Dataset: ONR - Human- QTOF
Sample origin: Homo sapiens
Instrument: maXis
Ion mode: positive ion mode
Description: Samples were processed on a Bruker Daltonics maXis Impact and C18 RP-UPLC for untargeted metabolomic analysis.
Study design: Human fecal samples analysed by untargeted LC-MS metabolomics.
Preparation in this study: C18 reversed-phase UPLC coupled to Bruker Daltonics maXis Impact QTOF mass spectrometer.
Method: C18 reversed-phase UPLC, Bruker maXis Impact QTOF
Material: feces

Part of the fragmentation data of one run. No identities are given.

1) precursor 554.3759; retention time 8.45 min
95.086 / 2, 113.097 / 2, 119.087 / 2, 123.115 / 3, 135.118 / 2, 149.134 / 2, 151.113 / 2, 189.165 / 2, 191.105 / 2, 209.076 / 3, 273.145 / 2, 551.356 / 15, 551.389 / 13, 551.633 / 18, 552.360 / 8, 552.391 / 6, 552.645 / 3, 554.374 / 100

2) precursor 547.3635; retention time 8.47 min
135.119 / 2, 151.077 / 3, 163.113 / 2, 169.086 / 2, 179.070 / 3, 181.085 / 3, 195.102 / 2, 249.116 / 2, 313.275 / 3, 321.236 / 2, 333.210 / 2, 403.247 / 2, 435.275 / 2, 509.326 / 2, 544.333 / 2, 545.347 / 34, 545.403 / 29, 547.363 / 100

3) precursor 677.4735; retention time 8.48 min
127.112 / 4, 145.103 / 3, 147.117 / 7, 153.090 / 4, 163.112 / 4, 181.089 / 4, 209.119 / 4, 211.095 / 6, 227.130 / 4, 307.187 / 4, 349.275 / 12, 361.243 / 4, 421.268 / 4, 517.332 / 4, 661.430 / 4, 674.454 / 20, 675.440 / 71, 677.472 / 100

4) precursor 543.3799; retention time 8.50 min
95.085 / 62, 109.102 / 54, 137.094 / 42, 151.113 / 38, 167.106 / 46, 175.143 / 45, 187.149 / 62, 191.176 / 45, 265.208 / 42, 311.300 / 48, 361.243 / 42, 389.256 / 72, 401.234 / 79, 447.291 / 65, 505.336 / 47, 540.359 / 61, 541.323 / 99, 541.347 / 100

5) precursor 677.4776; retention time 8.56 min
119.089 / 3, 121.100 / 3, 179.107 / 3, 193.084 / 2, 199.148 / 3, 201.149 / 2, 207.136 / 3, 273.189 / 3, 317.175 / 3, 333.167 / 4, 347.219 / 3, 393.224 / 3, 407.247 / 3, 505.325 / 3, 561.352 / 4, 674.450 / 13, 675.440 / 38, 677.480 / 100

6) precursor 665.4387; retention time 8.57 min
97.101 / 6, 123.116 / 4, 133.104 / 4, 149.099 / 4, 165.090 / 5, 189.114 / 4, 191.105 / 4, 193.085 / 4, 197.082 / 4, 211.095 / 9, 223.095 / 4, 311.295 / 9, 363.179 / 4, 547.355 / 5, 548.351 / 6, 662.434 / 27, 663.437 / 61, 665.441 / 100

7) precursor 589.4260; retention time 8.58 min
107.086 / 3, 127.114 / 2, 151.116 / 2, 153.091 / 2, 171.105 / 3, 227.132 / 2, 291.162 / 2, 293.213 / 2, 295.224 / 2, 317.175 / 17, 371.245 / 2, 399.279 / 2, 411.365 / 8, 487.320 / 2, 586.380 / 2, 587.389 / 13, 587.549 / 15, 589.431 / 100

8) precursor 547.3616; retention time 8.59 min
149.098 / 4, 165.092 / 3, 193.126 / 3, 235.132 / 3, 250.109 / 3, 275.123 / 3, 275.161 / 3, 277.184 / 3, 303.163 / 3, 319.152 / 3, 361.231 / 4, 401.235 / 7, 431.277 / 3, 487.291 / 3, 544.390 / 4, 545.345 / 50, 545.405 / 93, 547.363 / 100

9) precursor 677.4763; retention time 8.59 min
95.086 / 4, 109.103 / 7, 133.102 / 5, 171.105 / 4, 181.086 / 5, 227.132 / 4, 289.184 / 4, 305.181 / 4, 321.241 / 5, 377.206 / 5, 405.233 / 4, 475.273 / 4, 493.332 / 4, 517.313 / 4, 559.324 / 5, 674.433 / 16, 675.437 / 68, 677.470 / 100

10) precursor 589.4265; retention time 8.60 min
95.085 / 2, 125.100 / 2, 137.055 / 2, 153.092 / 2, 159.117 / 2, 205.123 / 2, 227.120 / 2, 317.172 / 14, 318.180 / 2, 333.203 / 2, 351.206 / 2, 411.363 / 4, 415.249 / 2, 558.021 / 2, 586.381 / 3, 587.393 / 12, 587.553 / 14, 589.429 / 100

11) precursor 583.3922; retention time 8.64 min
125.098 / 3, 127.111 / 2, 131.085 / 2, 140.072 / 2, 167.108 / 2, 227.130 / 3, 255.228 / 2, 263.165 / 4, 265.207 / 2, 277.143 / 2, 317.173 / 3, 476.003 / 2, 521.382 / 2, 535.348 / 3, 580.395 / 4, 581.360 / 7, 581.414 / 9, 583.394 / 100

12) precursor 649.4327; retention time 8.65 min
113.098 / 4, 125.095 / 5, 147.117 / 4, 191.108 / 5, 279.190 / 4, 333.204 / 7, 377.240 / 5, 421.257 / 6, 463.322 / 5, 505.350 / 4, 530.352 / 4, 531.373 / 6, 629.436 / 4, 631.429 / 5, 646.410 / 22, 647.075 / 5, 647.417 / 100, 649.428 / 83

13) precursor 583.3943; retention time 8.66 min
109.101 / 2, 123.042 / 1, 133.105 / 2, 137.103 / 2, 145.101 / 2, 195.138 / 2, 245.142 / 2, 265.115 / 2, 283.268 / 1, 317.176 / 3, 521.381 / 3, 523.352 / 2, 536.360 / 1, 558.014 / 1, 580.392 / 3, 581.308 / 2, 581.386 / 15, 583.394 / 100

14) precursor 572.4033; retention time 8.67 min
125.097 / 36, 133.101 / 24, 137.132 / 22, 175.136 / 20, 195.102 / 21, 215.128 / 65, 227.131 / 23, 263.163 / 25, 311.299 / 100, 335.219 / 25, 389.253 / 23, 447.299 / 54, 505.339 / 34, 563.383 / 23, 569.338 / 23, 569.377 / 61, 570.371 / 29, 570.471 / 25

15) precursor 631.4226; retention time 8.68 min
95.086 / 4, 107.088 / 6, 109.064 / 5, 147.080 / 5, 179.105 / 5, 191.109 / 4, 207.098 / 5, 316.160 / 5, 317.173 / 8, 321.243 / 6, 331.156 / 5, 333.169 / 36, 333.211 / 5, 335.226 / 5, 441.330 / 4, 628.391 / 5, 629.409 / 70, 631.420 / 100

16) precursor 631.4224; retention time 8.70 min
81.069 / 5, 121.065 / 4, 149.098 / 3, 151.076 / 5, 167.107 / 4, 235.132 / 4, 245.171 / 4, 315.161 / 5, 317.171 / 9, 317.211 / 4, 331.156 / 4, 333.169 / 24, 445.285 / 4, 588.038 / 4, 615.413 / 5, 628.418 / 9, 629.406 / 58, 631.421 / 100

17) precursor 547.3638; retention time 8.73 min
125.060 / 4, 131.085 / 4, 177.089 / 5, 183.106 / 4, 197.079 / 5, 209.079 / 8, 231.136 / 4, 235.130 / 7, 263.127 / 5, 298.350 / 4, 335.256 / 4, 361.233 / 4, 431.281 / 5, 544.333 / 8, 545.008 / 4, 545.349 / 55, 545.385 / 37, 547.360 / 100

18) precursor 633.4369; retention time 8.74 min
147.117 / 4, 149.098 / 6, 151.110 / 3, 159.122 / 3, 177.097 / 3, 283.263 / 6, 309.276 / 4, 318.173 / 3, 321.241 / 4, 333.169 / 25, 334.169 / 5, 335.179 / 4, 347.223 / 3, 373.232 / 3, 613.410 / 3, 630.408 / 17, 631.418 / 74, 633.433 / 100

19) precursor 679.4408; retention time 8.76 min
137.099 / 7, 147.117 / 13, 153.090 / 6, 171.102 / 7, 173.134 / 6, 193.085 / 11, 201.127 / 7, 223.093 / 6, 225.074 / 7, 241.113 / 6, 249.150 / 8, 363.218 / 8, 371.205 / 6, 407.287 / 6, 491.342 / 7, 676.441 / 42, 677.320 / 7, 677.456 / 100

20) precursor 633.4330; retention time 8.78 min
95.084 / 3, 121.103 / 4, 123.042 / 5, 179.070 / 3, 197.079 / 4, 283.264 / 5, 291.194 / 3, 309.279 / 4, 318.178 / 5, 321.243 / 4, 331.152 / 5, 333.172 / 23, 334.171 / 4, 335.175 / 4, 587.390 / 4, 630.415 / 16, 631.418 / 80, 633.434 / 100

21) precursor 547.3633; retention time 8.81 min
85.101 / 4, 95.047 / 4, 109.104 / 4, 149.098 / 4, 175.112 / 4, 207.103 / 5, 216.923 / 4, 233.115 / 6, 249.149 / 5, 291.199 / 3, 333.239 / 4, 431.288 / 4, 544.014 / 3, 544.347 / 8, 545.346 / 58, 545.383 / 36, 547.361 / 100

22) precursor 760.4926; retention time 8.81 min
133.102 / 5, 175.113 / 5, 209.118 / 8, 227.127 / 11, 283.266 / 6, 378.212 / 5, 435.332 / 6, 501.316 / 5, 521.316 / 6, 606.428 / 5, 701.474 / 6, 757.495 / 33, 758.446 / 17, 758.497 / 28, 758.917 / 6, 758.979 / 5, 760.493 / 100

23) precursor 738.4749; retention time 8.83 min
109.101 / 4, 149.094 / 3, 155.105 / 3, 163.073 / 4, 171.117 / 4, 195.106 / 5, 227.127 / 3, 367.215 / 3, 393.229 / 3, 431.233 / 3, 437.213 / 3, 447.274 / 3, 601.313 / 3, 735.471 / 33, 735.512 / 31, 736.471 / 13, 736.511 / 14, 738.478 / 100

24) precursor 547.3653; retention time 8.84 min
133.102 / 6, 153.094 / 5, 191.103 / 5, 233.116 / 7, 235.130 / 5, 239.094 / 6, 249.114 / 5, 289.168 / 8, 298.351 / 7, 313.276 / 9, 321.247 / 5, 389.273 / 5, 431.284 / 7, 433.287 / 8, 544.343 / 5, 544.372 / 10, 545.352 / 60, 547.363 / 100

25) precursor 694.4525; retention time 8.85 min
89.061 / 2, 121.101 / 2, 135.120 / 2, 139.072 / 2, 140.071 / 2, 145.103 / 2, 161.132 / 2, 171.104 / 3, 181.085 / 2, 211.091 / 2, 227.129 / 2, 289.181 / 2, 311.289 / 2, 323.187 / 2, 691.298 / 2, 691.451 / 22, 692.441 / 9, 694.451 / 100

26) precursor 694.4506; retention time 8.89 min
90.979 / 2, 109.101 / 3, 149.096 / 3, 183.102 / 3, 195.102 / 2, 209.076 / 2, 209.118 / 2, 227.126 / 2, 231.175 / 2, 307.184 / 3, 335.225 / 3, 439.380 / 4, 478.359 / 2, 577.405 / 2, 635.432 / 2, 691.493 / 63, 692.489 / 23, 694.450 / 100

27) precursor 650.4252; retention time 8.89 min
135.117 / 1, 239.091 / 1, 283.267 / 1, 307.147 / 2, 319.151 / 1, 325.128 / 1, 335.180 / 1, 349.162 / 1, 459.310 / 2, 463.323 / 2, 531.372 / 2, 603.441 / 1, 635.404 / 1, 647.416 / 17, 647.466 / 26, 648.421 / 15, 648.467 / 9, 650.424 / 100

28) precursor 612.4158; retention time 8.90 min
139.109 / 2, 149.130 / 1, 151.112 / 1, 173.092 / 2, 175.148 / 1, 177.090 / 2, 185.132 / 1, 201.163 / 1, 219.138 / 2, 283.266 / 5, 315.155 / 3, 317.175 / 19, 318.178 / 2, 427.357 / 1, 609.429 / 5, 610.374 / 2, 610.412 / 3, 612.416 / 100

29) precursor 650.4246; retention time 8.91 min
149.094 / 2, 151.111 / 2, 175.112 / 2, 209.082 / 2, 225.071 / 2, 275.166 / 2, 291.153 / 2, 333.170 / 2, 357.190 / 2, 359.223 / 3, 577.412 / 2, 629.408 / 2, 647.324 / 2, 647.420 / 24, 647.470 / 54, 648.432 / 18, 648.467 / 26, 650.423 / 100

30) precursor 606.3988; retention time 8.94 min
111.080 / 2, 125.097 / 2, 133.087 / 2, 149.132 / 2, 267.114 / 1, 279.155 / 1, 283.265 / 2, 293.174 / 2, 305.171 / 4, 306.180 / 2, 307.195 / 2, 317.166 / 2, 363.253 / 2, 505.301 / 1, 567.361 / 2, 603.445 / 42, 604.445 / 17, 606.397 / 100

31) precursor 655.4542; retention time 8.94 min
123.041 / 3, 125.060 / 2, 145.101 / 2, 181.083 / 2, 193.084 / 4, 195.103 / 5, 251.126 / 3, 317.174 / 3, 325.269 / 3, 360.222 / 3, 361.198 / 3, 401.226 / 4, 499.297 / 3, 527.343 / 3, 651.918 / 4, 652.413 / 11, 653.448 / 22, 655.457 / 100

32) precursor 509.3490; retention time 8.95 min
107.087 / 6, 131.085 / 6, 135.117 / 5, 147.116 / 6, 149.133 / 11, 157.103 / 7, 165.094 / 6, 185.133 / 6, 197.079 / 16, 209.078 / 8, 283.266 / 6, 313.271 / 13, 359.226 / 5, 506.302 / 8, 506.355 / 13, 507.331 / 22, 507.366 / 28, 509.345 / 100

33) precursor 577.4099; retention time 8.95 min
95.086 / 3, 107.086 / 3, 261.149 / 3, 263.166 / 6, 279.121 / 3, 291.157 / 3, 301.212 / 4, 305.168 / 4, 319.109 / 3, 319.185 / 3, 333.202 / 4, 334.209 / 3, 532.373 / 3, 535.344 / 5, 561.427 / 3, 574.374 / 6, 575.393 / 93, 577.407 / 100

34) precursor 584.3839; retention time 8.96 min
105.073 / 2, 123.081 / 2, 135.083 / 1, 163.110 / 1, 165.093 / 2, 239.106 / 2, 255.229 / 2, 261.149 / 2, 269.146 / 2, 283.265 / 4, 315.155 / 3, 315.200 / 1, 317.172 / 3, 558.011 / 2, 581.388 / 6, 582.357 / 2, 582.398 / 4, 584.382 / 100

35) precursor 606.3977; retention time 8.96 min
101.058 / 2, 107.086 / 2, 139.110 / 2, 159.113 / 2, 165.091 / 3, 189.125 / 2, 195.103 / 3, 200.956 / 2, 233.123 / 2, 283.260 / 2, 307.196 / 2, 359.214 / 3, 487.295 / 2, 505.335 / 2, 603.442 / 45, 604.390 / 7, 604.447 / 15, 606.396 / 100

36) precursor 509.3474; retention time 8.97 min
95.085 / 6, 99.042 / 5, 107.088 / 5, 133.098 / 5, 135.082 / 9, 135.117 / 5, 161.133 / 5, 185.134 / 6, 191.178 / 5, 195.063 / 5, 197.078 / 6, 201.161 / 5, 313.272 / 7, 393.323 / 8, 435.318 / 5, 506.354 / 12, 507.363 / 31, 509.348 / 100

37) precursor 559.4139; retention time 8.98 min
179.105 / 3, 233.117 / 5, 261.148 / 20, 263.163 / 4, 301.213 / 7, 319.183 / 4, 321.244 / 5, 347.255 / 6, 349.276 / 5, 359.220 / 6, 419.232 / 3, 475.315 / 3, 519.305 / 9, 520.302 / 4, 556.359 / 3, 557.307 / 5, 557.378 / 14, 559.417 / 100

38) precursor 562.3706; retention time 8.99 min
233.114 / 4, 235.131 / 2, 261.147 / 7, 262.149 / 2, 282.281 / 13, 283.284 / 4, 299.303 / 4, 309.321 / 2, 310.311 / 10, 333.185 / 2, 349.280 / 2, 359.219 / 3, 559.319 / 3, 559.370 / 12, 559.418 / 36, 560.341 / 2, 560.424 / 14, 562.370 / 100

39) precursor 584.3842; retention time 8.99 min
81.071 / 3, 109.104 / 3, 123.040 / 2, 139.078 / 3, 149.095 / 3, 161.091 / 2, 195.099 / 2, 261.147 / 4, 293.135 / 2, 315.157 / 2, 519.307 / 2, 558.023 / 3, 581.254 / 3, 581.374 / 10, 581.413 / 9, 582.368 / 7, 582.632 / 2, 584.384 / 100

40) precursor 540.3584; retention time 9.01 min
91.056 / 2, 119.087 / 3, 123.079 / 3, 125.097 / 2, 155.109 / 2, 211.097 / 5, 212.100 / 3, 223.065 / 4, 225.052 / 2, 226.049 / 2, 266.999 / 4, 299.064 / 5, 311.293 / 3, 355.072 / 7, 356.072 / 4, 537.368 / 7, 538.346 / 10, 540.358 / 100

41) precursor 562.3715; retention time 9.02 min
163.076 / 2, 165.091 / 3, 261.149 / 6, 263.125 / 3, 281.295 / 6, 282.282 / 19, 283.280 / 4, 299.304 / 4, 309.325 / 3, 310.314 / 19, 311.314 / 3, 327.341 / 2, 559.133 / 28, 559.359 / 6, 559.416 / 31, 560.136 / 19, 560.421 / 17, 562.371 / 100

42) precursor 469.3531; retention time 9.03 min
83.088 / 58, 95.088 / 100, 123.119 / 44, 125.098 / 50, 133.100 / 39, 157.084 / 64, 175.033 / 36, 195.100 / 77, 407.328 / 92, 467.318 / 47

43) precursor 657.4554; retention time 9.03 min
97.064 / 3, 123.041 / 3, 127.111 / 3, 135.116 / 4, 149.096 / 3, 155.104 / 2, 171.103 / 4, 189.110 / 3, 227.128 / 7, 245.134 / 4, 305.176 / 3, 317.175 / 4, 333.169 / 6, 425.339 / 4, 465.335 / 3, 654.443 / 13, 655.437 / 14, 657.454 / 100

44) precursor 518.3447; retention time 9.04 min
133.088 / 3, 165.128 / 4, 209.081 / 9, 210.082 / 3, 281.054 / 4, 405.287 / 3, 515.393 / 36, 516.396 / 22, 518.343 / 100

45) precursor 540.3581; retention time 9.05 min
73.047 / 6, 140.066 / 5, 191.108 / 6, 215.128 / 5, 223.062 / 6, 225.045 / 7, 267.000 / 5, 285.010 / 12, 286.003 / 5, 299.062 / 9, 311.294 / 6, 355.066 / 6, 356.075 / 8, 537.380 / 15, 537.426 / 7, 538.346 / 5, 538.387 / 9, 540.359 / 100

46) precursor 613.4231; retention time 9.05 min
109.101 / 6, 123.043 / 6, 137.136 / 5, 173.098 / 6, 181.083 / 5, 275.161 / 4, 283.264 / 20, 317.174 / 65, 318.178 / 11, 319.195 / 4, 345.204 / 5, 409.349 / 7, 427.358 / 30, 428.360 / 9, 610.399 / 5, 611.412 / 48, 611.908 / 16, 613.429 / 100

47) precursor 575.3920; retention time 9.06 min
93.070 / 3, 123.042 / 3, 261.149 / 4, 275.164 / 8, 297.154 / 3, 313.273 / 3, 540.355 / 6, 572.362 / 4, 573.376 / 24, 575.388 / 100

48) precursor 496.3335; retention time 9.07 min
107.086 / 6, 123.083 / 5, 125.099 / 4, 171.102 / 9, 227.131 / 7, 235.132 / 4, 245.142 / 6, 313.275 / 7, 493.351 / 31, 494.346 / 5, 494.565 / 11, 496.330 / 100

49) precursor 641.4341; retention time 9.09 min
99.079 / 2, 125.098 / 2, 197.079 / 2, 211.094 / 2, 251.130 / 2, 283.262 / 7, 284.264 / 2, 311.296 / 6, 312.303 / 4, 317.180 / 2, 345.204 / 2, 465.339 / 2, 523.367 / 2, 638.414 / 4, 638.454 / 6, 638.609 / 2, 639.423 / 21, 641.435 / 100

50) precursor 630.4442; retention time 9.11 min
99.081 / 35, 117.090 / 24, 175.139 / 34, 291.218 / 24, 313.198 / 24, 317.173 / 36, 331.189 / 31, 333.170 / 48, 353.193 / 31, 371.244 / 24, 389.250 / 31, 447.293 / 46, 503.323 / 26, 505.332 / 69, 513.353 / 25, 621.418 / 25, 627.420 / 100, 628.400 / 50

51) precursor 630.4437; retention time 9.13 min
117.092 / 44, 165.089 / 27, 175.136 / 41, 233.174 / 33, 307.198 / 28, 313.277 / 30, 317.176 / 42, 331.213 / 26, 333.168 / 39, 389.253 / 68, 439.335 / 29, 447.293 / 74, 448.297 / 30, 563.382 / 29, 621.418 / 41, 627.406 / 100, 628.404 / 48, 630.453 / 76

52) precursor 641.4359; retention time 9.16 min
140.067 / 1, 167.108 / 1, 171.102 / 1, 193.121 / 1, 227.132 / 1, 283.264 / 5, 284.268 / 2, 311.296 / 4, 345.210 / 1, 425.351 / 2, 523.359 / 1, 529.360 / 1, 545.345 / 1, 638.390 / 1, 638.445 / 3, 638.610 / 2, 639.424 / 3, 641.435 / 100

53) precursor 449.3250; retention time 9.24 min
187.145 / 3, 193.086 / 3, 237.112 / 3, 447.394 / 3, 449.325 / 100

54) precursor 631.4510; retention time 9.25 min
105.072 / 19, 123.044 / 16, 135.115 / 18, 149.133 / 37, 151.075 / 17, 163.149 / 16, 211.150 / 33, 225.166 / 20, 239.180 / 28, 317.171 / 35, 379.340 / 42, 381.354 / 17, 382.354 / 15, 389.257 / 16, 397.348 / 37, 425.340 / 35, 628.405 / 26, 629.411 / 100

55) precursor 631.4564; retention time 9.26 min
107.086 / 14, 149.136 / 23, 193.083 / 12, 211.149 / 24, 227.123 / 11, 265.104 / 11, 279.156 / 12, 283.265 / 24, 317.174 / 23, 379.334 / 33, 381.357 / 17, 397.353 / 12, 425.345 / 25, 426.343 / 12, 513.357 / 24, 587.417 / 11, 628.426 / 27, 629.431 / 100

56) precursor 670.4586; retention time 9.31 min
107.086 / 1, 109.067 / 1, 123.041 / 1, 153.129 / 1, 179.105 / 1, 209.115 / 1, 255.168 / 1, 283.267 / 1, 311.296 / 5, 401.226 / 1, 483.355 / 1, 667.379 / 2, 667.448 / 5, 667.518 / 2, 667.660 / 1, 668.436 / 4, 668.617 / 1, 670.458 / 100

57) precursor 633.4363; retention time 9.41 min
163.113 / 7, 211.090 / 5, 242.849 / 6, 283.268 / 24, 309.283 / 11, 311.299 / 9, 317.173 / 13, 319.189 / 6, 333.204 / 5, 363.210 / 6, 373.241 / 6, 407.332 / 6, 447.324 / 19, 448.330 / 11, 630.420 / 21, 631.417 / 62, 631.455 / 43, 633.427 / 100

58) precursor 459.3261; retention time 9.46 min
121.100 / 3, 136.124 / 3, 153.092 / 4, 159.115 / 4, 163.148 / 4, 184.887 / 5, 242.847 / 3, 275.273 / 7, 456.359 / 14, 457.353 / 8, 459.323 / 100

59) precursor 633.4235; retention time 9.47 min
179.106 / 5, 181.085 / 5, 283.262 / 23, 289.214 / 5, 309.278 / 11, 310.280 / 6, 317.169 / 5, 333.208 / 5, 394.299 / 5, 447.322 / 11, 630.407 / 13, 631.423 / 46, 633.423 / 100

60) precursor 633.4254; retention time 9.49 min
183.064 / 5, 269.160 / 6, 283.262 / 34, 309.280 / 10, 311.298 / 9, 317.173 / 6, 333.208 / 9, 387.252 / 9, 447.317 / 9, 630.431 / 12, 631.421 / 49, 633.424 / 100
